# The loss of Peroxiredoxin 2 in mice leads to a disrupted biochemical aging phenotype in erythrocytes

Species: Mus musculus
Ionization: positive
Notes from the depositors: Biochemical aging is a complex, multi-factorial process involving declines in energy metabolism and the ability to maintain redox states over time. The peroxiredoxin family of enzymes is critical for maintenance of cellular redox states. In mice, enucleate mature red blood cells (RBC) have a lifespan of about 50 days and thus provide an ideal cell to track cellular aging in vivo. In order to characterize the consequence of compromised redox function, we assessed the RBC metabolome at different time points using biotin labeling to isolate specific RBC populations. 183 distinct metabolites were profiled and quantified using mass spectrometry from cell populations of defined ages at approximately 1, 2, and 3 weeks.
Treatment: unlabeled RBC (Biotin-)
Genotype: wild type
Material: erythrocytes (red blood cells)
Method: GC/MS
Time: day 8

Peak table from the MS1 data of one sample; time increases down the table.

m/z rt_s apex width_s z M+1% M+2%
306.3 578 6.3e4 1 - - -
143.1 578 6.1e4 2 - - -
75.1 578 2.4e5 2 - - -
72.1 578 1.7e5 1 - - -
191.0 578 1.2e5 2 - - -
117.2 578 1.0e5 1 - - -
132.6 578 9.5e4 2 - - -
116.1 578 9.3e4 2 - - -
101.0 578 8.8e4 2 - - -
59.2 578 7.6e4 2 - - -
216.4 578 7.6e4 1 - - -
203.2 578 7.2e4 1 - - -
169.0 578 6.1e4 2 - - -
281.1 579 9.0e4 6 - - -
146.1 579 1.0e5 3 - - -
206.7 580 2.0e5 1 - - -
72.7 580 2.1e5 1 - - -
205.0 581 8.4e4 1 - - -
281.2 581 7.2e4 2 - - -
146.5 581 9.9e4 2 - - -
269.0 583 3.0e5 2 - - -
267.7 583 1.1e5 2 - - -
241.3 583 9.1e4 1 - - -
266.9 583 6.1e4 1 - - -
243.2 583 2.7e5 1 - - -
185.2 583 2.3e5 1 - - -
58.1 583 2.2e5 1 - - -
84.1 583 2.2e5 1 - - -
159.2 583 2.0e5 1 - - -
89.2 583 1.9e5 2 - - -
99.1 583 1.8e5 1 - - -
268.3 583 1.8e5 1 - - -
187.3 583 1.8e5 1 - - -
228.2 583 1.7e5 1 - - -
114.2 583 1.7e5 2 - - -
85.1 583 1.3e5 1 - - -
111.1 583 1.3e5 1 - - -
86.1 583 1.2e5 1 - - -
286.3 583 1.1e5 1 1 27 -
226.6 583 1.1e5 1 - - -
